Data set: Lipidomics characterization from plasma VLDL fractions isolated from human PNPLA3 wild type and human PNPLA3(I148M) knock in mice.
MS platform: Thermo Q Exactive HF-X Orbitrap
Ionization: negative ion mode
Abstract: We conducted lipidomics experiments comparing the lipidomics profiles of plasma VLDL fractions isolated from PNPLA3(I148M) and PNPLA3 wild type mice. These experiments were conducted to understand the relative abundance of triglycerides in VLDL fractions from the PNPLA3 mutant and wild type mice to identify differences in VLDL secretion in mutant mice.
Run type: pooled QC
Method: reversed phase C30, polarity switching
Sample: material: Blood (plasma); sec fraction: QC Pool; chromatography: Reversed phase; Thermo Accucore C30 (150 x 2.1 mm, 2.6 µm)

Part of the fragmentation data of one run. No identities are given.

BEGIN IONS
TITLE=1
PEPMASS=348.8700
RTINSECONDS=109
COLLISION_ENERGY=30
348.8700 6
248.9735 100
END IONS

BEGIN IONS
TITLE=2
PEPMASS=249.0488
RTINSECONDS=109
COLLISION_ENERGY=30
249.0465 1
249.0041 1
248.9971 1
248.9734 100
248.9431 1
END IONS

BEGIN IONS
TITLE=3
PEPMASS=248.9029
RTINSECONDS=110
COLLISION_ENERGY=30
249.0451 1
249.0044 1
248.9735 100
248.9434 1
END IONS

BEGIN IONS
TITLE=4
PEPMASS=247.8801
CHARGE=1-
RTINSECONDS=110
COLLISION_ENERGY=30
224.9632 4
212.9107 100
198.2524 2
134.8937 16
118.9231 52
112.9845 3
END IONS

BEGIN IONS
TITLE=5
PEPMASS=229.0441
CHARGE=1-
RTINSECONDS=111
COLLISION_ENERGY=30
196.9156 14
182.9881 9
112.9846 100
68.9945 24
END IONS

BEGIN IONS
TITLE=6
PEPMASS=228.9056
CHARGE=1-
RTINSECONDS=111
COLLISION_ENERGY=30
228.9058 13
196.9156 15
182.9881 10
112.9845 100
68.9945 24
END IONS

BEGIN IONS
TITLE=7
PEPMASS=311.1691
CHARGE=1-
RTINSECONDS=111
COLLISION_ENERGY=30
311.1691 100
260.2924 4
246.7653 3
233.9732 3
223.1593 13
193.1560 3
174.9558 8
152.1326 4
112.9848 6
99.0329 4
END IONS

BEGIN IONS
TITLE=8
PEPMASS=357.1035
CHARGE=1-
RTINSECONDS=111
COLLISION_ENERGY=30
312.9111 15
256.2108 4
248.9733 99
153.8617 5
114.9352 73
112.9845 100
78.0905 4
68.9945 24
68.9624 5
END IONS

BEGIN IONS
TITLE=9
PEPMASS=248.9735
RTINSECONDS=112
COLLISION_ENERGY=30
249.0044 1
248.9736 100
248.9435 1
END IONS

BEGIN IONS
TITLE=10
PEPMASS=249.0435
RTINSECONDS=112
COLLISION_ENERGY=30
249.0045 1
248.9735 100
248.9497 1
248.9435 1
248.9025 1
END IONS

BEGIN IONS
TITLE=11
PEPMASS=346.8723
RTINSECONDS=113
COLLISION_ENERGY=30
346.8719 7
248.9734 100
END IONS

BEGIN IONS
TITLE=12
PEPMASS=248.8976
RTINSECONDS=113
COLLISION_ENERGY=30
249.0042 1
248.9735 100
248.9497 1
248.9015 1
END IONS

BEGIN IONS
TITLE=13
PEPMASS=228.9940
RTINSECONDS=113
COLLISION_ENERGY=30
196.9156 16
182.9881 10
112.9845 100
68.9945 24
END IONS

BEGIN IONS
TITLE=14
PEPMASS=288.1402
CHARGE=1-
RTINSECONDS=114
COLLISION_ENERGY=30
272.8679 11
255.8766 36
245.0854 100
214.0110 11
202.0297 25
161.8889 9
159.9827 11
146.1580 8
129.8664 13
126.9640 9
116.9274 23
115.9196 10
100.9325 15
99.9246 30
79.8770 8
END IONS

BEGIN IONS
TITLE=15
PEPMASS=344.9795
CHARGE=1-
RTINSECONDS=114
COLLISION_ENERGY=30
316.2295 19
291.7273 18
280.9836 100
225.1456 21
144.8558 19
129.1413 20
121.0685 18
73.9300 20
END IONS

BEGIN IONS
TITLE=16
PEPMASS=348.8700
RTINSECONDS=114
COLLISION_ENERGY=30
348.8698 7
248.9735 100
END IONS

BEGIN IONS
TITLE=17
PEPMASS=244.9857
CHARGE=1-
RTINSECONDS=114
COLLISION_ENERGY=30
200.8585 4
180.9889 100
118.9232 47
116.9275 2
99.9247 4
END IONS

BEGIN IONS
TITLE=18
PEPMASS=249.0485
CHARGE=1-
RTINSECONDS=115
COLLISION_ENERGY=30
249.0456 1
249.0038 1
248.9735 100
248.9495 1
248.9427 1
END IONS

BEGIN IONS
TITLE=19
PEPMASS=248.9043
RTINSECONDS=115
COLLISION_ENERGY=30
249.0044 1
248.9735 100
248.9494 1
248.9434 1
END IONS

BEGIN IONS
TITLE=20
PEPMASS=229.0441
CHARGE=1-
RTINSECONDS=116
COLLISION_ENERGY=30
196.9156 18
182.9881 11
112.9845 100
68.9945 25
END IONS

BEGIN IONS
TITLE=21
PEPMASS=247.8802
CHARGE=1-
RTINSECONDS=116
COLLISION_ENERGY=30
224.9634 5
212.9107 100
159.0916 2
134.8937 17
118.9231 59
112.9845 5
101.9237 4
99.9248 2
END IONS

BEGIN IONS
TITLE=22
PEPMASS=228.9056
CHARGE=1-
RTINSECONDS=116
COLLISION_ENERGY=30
228.9057 19
196.9156 19
182.9881 10
112.9845 100
68.9945 23
END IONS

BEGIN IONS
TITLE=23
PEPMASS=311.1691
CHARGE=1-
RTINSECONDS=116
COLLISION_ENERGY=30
311.1692 100
231.0291 1
225.2296 2
225.2192 1
174.9556 2
150.1716 1
112.9845 2
END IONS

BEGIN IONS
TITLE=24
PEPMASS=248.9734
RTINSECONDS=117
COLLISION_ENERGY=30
249.0042 1
248.9735 100
248.9431 1
END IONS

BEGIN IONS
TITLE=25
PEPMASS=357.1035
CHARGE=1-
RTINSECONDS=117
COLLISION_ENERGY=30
312.9100 7
248.9735 75
225.1350 6
195.0758 6
192.9301 6
177.8541 5
121.0285 10
114.9353 58
112.9846 100
78.0180 5
71.0099 5
68.9945 21
END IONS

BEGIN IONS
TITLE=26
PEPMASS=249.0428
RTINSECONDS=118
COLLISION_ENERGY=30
248.9972 1
248.9735 100
248.9493 1
248.9428 1
END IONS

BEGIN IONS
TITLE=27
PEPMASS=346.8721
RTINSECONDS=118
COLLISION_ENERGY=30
346.8721 7
248.9734 100
END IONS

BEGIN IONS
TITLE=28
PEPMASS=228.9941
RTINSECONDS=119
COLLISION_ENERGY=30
196.9156 23
182.9881 11
112.9845 100
68.9945 24
END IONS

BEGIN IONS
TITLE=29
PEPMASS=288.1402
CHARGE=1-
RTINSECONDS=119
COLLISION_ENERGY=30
255.8767 25
245.0854 100
236.8234 7
203.0199 6
202.0302 21
183.8031 6
161.8889 11
159.9828 9
116.9276 11
115.9198 16
115.9054 6
100.9326 15
99.9248 18
86.0322 6
80.8964 6
59.0788 6
51.0687 7
END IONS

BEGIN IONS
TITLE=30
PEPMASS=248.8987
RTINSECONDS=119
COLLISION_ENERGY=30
249.0043 1
248.9735 100
248.9435 1
248.9013 1
END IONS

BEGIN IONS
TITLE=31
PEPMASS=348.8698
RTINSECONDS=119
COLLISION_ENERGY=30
348.8698 6
264.9686 3
248.9734 100
221.1071 5
221.0940 8
125.9277 2
END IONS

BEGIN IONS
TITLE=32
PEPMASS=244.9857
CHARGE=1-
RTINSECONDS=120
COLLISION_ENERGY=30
200.8589 4
180.9889 100
118.9232 58
116.9274 3
99.9248 4
END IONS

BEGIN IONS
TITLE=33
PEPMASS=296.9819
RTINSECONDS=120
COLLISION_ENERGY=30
221.2593 13
112.9845 100
68.9945 19
END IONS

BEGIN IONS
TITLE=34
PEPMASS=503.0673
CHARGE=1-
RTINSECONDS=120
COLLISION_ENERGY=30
503.0679 100
459.0771 47
415.0849 18
413.9515 13
375.1830 14
271.7812 15
223.0992 14
221.2599 24
221.2441 60
147.9557 13
68.9480 11
68.8946 14
67.0756 11
66.9210 14
61.0841 11
END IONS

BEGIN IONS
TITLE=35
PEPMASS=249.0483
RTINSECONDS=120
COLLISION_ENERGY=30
248.9972 1
248.9735 100
248.9494 1
248.9430 1
248.9013 1
END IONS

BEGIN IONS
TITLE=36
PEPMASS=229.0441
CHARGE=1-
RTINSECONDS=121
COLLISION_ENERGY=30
196.9156 25
182.9882 11
112.9846 100
68.9945 23
END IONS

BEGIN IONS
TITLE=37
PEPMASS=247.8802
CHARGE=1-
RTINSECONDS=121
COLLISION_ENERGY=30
224.9633 4
212.9105 100
134.8937 20
118.9231 55
112.9848 2
106.9409 2
END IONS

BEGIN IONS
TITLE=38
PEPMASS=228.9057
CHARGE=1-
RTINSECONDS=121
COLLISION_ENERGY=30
228.9057 26
196.9156 27
182.9881 12
112.9845 100
68.9945 22
END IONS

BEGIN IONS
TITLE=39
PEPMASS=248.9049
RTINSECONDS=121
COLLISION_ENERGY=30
249.0041 1
248.9972 1
248.9735 100
248.9495 1
248.9432 1
END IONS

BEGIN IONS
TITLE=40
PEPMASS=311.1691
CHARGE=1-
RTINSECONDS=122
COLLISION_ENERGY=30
311.1692 100
289.9534 1
174.9557 1
173.9273 1
147.0251 1
112.9846 2
77.9391 1
71.0015 1
55.9834 1
END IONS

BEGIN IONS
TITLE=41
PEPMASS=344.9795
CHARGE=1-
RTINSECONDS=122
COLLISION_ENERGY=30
325.1700 18
280.9829 100
264.0302 21
141.9028 17
137.8869 20
78.0492 20
END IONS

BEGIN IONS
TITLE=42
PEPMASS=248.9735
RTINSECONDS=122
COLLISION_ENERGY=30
249.0044 1
248.9736 100
248.9434 1
248.8984 1
END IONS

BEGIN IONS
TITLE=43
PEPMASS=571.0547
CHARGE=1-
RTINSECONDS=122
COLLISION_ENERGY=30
541.6404 15
477.0659 40
394.3225 14
268.1391 15
220.9148 82
220.8991 29
112.9845 100
68.9945 41
END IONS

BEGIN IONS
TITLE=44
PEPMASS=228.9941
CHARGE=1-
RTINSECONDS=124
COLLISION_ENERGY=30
196.9156 31
182.9881 11
132.9908 2
112.9845 100
102.9281 3
68.9945 23
END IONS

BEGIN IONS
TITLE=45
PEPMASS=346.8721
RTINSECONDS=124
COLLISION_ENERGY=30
346.8722 6
248.9734 100
END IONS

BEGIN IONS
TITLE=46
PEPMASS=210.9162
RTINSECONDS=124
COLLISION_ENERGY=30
210.9162 69
178.8582 5
116.9287 100
116.8964 13
112.9845 12
68.9947 2
END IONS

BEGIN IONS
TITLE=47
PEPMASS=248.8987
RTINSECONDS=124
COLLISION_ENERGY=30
249.0477 1
248.9971 1
248.9735 100
248.9492 1
248.9430 1
END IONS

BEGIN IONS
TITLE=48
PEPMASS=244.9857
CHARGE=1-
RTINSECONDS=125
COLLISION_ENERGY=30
221.0982 11
200.8586 5
180.9889 100
118.9232 79
99.9246 5
END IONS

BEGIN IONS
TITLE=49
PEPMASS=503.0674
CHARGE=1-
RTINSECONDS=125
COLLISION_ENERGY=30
503.0661 100
498.3635 8
459.0765 51
301.9415 8
221.2581 33
221.2434 31
183.0585 8
131.1117 9
103.0796 10
102.1172 8
72.0625 8
69.8820 9
69.0511 8
69.0397 10
51.9804 8
END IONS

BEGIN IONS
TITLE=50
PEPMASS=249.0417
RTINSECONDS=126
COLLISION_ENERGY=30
249.0040 1
248.9735 100
248.9495 1
248.9428 1
END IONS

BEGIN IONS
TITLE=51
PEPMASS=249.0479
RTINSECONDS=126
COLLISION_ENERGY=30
249.0433 1
249.0040 1
248.9972 1
248.9735 100
248.9494 1
248.9430 1
END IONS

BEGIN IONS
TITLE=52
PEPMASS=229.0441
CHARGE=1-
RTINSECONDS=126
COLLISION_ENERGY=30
199.8508 2
196.9156 33
182.9882 10
112.9845 100
102.9281 2
68.9945 25
END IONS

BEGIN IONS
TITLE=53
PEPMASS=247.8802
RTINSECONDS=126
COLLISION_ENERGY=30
224.9630 3
212.9108 100
210.9166 3
134.8938 18
118.9232 54
END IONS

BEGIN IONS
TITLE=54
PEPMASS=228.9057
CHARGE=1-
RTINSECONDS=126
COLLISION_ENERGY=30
228.9058 34
199.8507 2
196.9157 38
182.9882 11
112.9845 100
102.9282 3
68.9945 24
END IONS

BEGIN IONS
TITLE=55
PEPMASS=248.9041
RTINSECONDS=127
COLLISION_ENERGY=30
249.0042 1
248.9735 100
248.9497 1
248.9016 1
END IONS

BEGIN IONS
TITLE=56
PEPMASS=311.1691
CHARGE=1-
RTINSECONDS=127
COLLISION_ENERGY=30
311.1693 100
290.8604 2
287.8715 2
223.2854 7
188.9383 2
174.9557 7
112.9846 5
111.0754 2
100.9080 2
92.9534 2
68.9945 2
65.9321 3
58.9690 3
END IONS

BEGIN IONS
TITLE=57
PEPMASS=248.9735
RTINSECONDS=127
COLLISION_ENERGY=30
249.0440 1
249.0044 1
248.9735 100
248.9498 1
END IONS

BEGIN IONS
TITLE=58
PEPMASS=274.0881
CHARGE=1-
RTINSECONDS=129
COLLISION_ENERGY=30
238.8587 16
229.1754 16
223.8124 46
184.8915 14
179.8400 100
115.9197 18
102.1226 17
99.9245 19
69.0329 14
END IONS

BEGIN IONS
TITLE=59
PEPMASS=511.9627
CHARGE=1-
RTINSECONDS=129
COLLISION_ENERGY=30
511.9632 100
411.3418 16
363.9250 92
289.9059 39
221.2014 81
221.1864 33
183.0526 17
149.0936 14
141.8668 22
127.1393 13
103.8649 15
102.1185 16
91.0241 16
END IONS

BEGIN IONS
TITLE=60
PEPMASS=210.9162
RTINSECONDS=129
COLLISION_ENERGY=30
210.9162 73
178.8581 5
116.9288 100
116.8964 9
112.9846 9
END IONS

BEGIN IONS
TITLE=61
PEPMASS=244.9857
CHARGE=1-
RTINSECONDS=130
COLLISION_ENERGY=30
220.8493 14
200.8585 5
180.9889 100
118.9232 91
116.9274 3
102.9281 2
99.9247 7
END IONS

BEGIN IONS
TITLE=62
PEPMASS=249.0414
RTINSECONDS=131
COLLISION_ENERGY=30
248.9973 1
248.9735 100
248.9494 1
248.9426 1
248.9014 1
END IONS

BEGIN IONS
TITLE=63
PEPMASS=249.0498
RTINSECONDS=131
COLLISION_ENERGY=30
249.0044 1
248.9736 100
248.9435 1
END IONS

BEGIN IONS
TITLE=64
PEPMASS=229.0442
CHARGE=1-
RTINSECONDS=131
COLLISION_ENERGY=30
199.8507 2
196.9157 45
182.9882 11
112.9845 100
102.9282 3
68.9945 25
END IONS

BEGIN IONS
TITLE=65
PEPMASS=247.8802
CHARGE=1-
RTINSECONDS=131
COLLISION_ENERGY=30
224.9628 3
212.9107 100
134.8938 21
118.9231 56
END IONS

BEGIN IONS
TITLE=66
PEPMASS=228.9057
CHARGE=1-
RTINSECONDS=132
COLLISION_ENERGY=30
228.9057 46
199.8507 2
196.9156 48
182.9881 12
112.9845 100
102.9281 3
68.9945 23
END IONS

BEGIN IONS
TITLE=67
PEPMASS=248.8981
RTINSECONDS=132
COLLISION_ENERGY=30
249.0043 1
248.9735 100
248.9495 1
248.9433 1
248.9011 1
END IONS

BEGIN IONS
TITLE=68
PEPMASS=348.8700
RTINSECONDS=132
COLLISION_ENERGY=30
348.8684 7
290.9183 4
264.9693 12
248.9738 100
125.9277 16
120.9696 4
111.1177 4
70.0750 5
63.0031 4
62.9664 5
62.9482 4
62.9357 4
62.9205 4
56.8918 4
END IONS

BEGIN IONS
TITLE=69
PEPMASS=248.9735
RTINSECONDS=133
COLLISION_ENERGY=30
249.0043 1
248.9735 100
248.9497 1
248.9013 1
END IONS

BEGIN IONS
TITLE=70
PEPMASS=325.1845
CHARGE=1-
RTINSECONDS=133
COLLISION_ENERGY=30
325.1848 100
289.2526 5
265.0141 5
252.8397 5
252.0281 5
230.8825 6
222.9557 14
222.9414 9
212.9107 22
208.7583 4
188.9630 5
118.9232 11
112.9845 12
66.0276 4
58.0074 5
56.9395 4
END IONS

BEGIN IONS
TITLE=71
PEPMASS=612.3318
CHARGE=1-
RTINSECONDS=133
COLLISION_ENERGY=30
570.1253 21
513.5858 16
246.2181 17
220.7829 21
220.7699 100
220.7537 50
103.8809 19
101.0547 15
99.9337 16
END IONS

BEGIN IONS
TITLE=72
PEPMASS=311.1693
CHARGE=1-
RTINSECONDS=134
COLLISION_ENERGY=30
311.1693 100
223.1703 15
223.1543 9
174.9554 13
153.8887 5
147.9715 5
124.9337 4
112.9847 9
106.1450 6
71.9114 5
68.9261 4
END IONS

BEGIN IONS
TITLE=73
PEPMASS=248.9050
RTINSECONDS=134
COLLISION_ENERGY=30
62.2425 100
END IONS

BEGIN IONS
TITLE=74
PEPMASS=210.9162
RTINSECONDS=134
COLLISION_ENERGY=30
210.9162 65
178.8581 4
116.9287 100
116.8964 5
112.9846 6
END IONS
